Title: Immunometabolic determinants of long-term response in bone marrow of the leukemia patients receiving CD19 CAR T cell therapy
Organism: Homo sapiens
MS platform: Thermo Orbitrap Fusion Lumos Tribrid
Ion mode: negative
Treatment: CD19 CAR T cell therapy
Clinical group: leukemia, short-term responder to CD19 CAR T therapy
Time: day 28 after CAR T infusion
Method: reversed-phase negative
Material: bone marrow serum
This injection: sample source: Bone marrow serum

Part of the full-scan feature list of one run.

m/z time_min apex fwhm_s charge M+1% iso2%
265.078 1.80 1.0e7 4 1 9 2
281.886 1.80 4.5e6 5 1 5 95
296.008 1.80 3.4e6 4 - - -
240.994 1.80 2.5e6 6 1 5 5
245.909 1.80 2.5e6 5 1 4 63
305.023 1.80 2.4e6 3 1 11 6
120.039 1.81 2.2e6 4 - - -
228.977 1.81 1.6e6 6 - - -
117.019 1.83 1.6e6 3 1 9 -
121.044 1.84 2.7e7 2 - - -
260.023 2.01 1.9e6 5 1 10 5
284.025 2.07 2.9e6 5 1 9 7
112.986 2.08 3.6e6 73 - - -
197.808 2.16 2.0e6 7 1 3 45
326.088 3.67 5.9e6 7 1 16 3
115.040 4.03 1.5e6 11 1 6 -
319.013 4.16 3.1e6 8 1 13 6
318.010 4.16 1.9e6 8 - - -
165.075 4.16 1.7e6 6 1 7 -
198.936 4.78 9.5e6 266 - - -
170.942 4.90 1.6e6 263 1 2 -
350.039 5.44 3.1e6 2 1 14 8
394.029 5.44 2.7e6 2 1 16 8
239.025 5.44 2.7e6 2 1 8 4
440.034 5.44 1.8e6 2 1 18 7
112.986 5.45 3.3e6 137 - - -
317.101 5.45 1.6e6 2 1 9 -
230.013 5.50 2.1e7 4 1 9 4
218.103 5.55 1.7e6 3 1 9 -
117.056 5.72 4.9e6 3 1 6 -
203.082 5.76 2.5e7 2 1 12 1
429.154 5.76 6.4e6 2 1 24 3
271.070 5.76 4.5e6 3 1 13 -
357.021 5.76 4.4e6 3 1 19 6
515.105 5.76 3.1e6 2 1 32 8
470.669 5.76 2.6e6 2 2 43 -
407.173 5.76 2.1e6 2 1 25 -
673.190 5.76 2.1e6 2 1 43 -
942.344 5.76 1.7e6 2 1 40 14
408.045 5.80 1.9e6 3 1 15 7
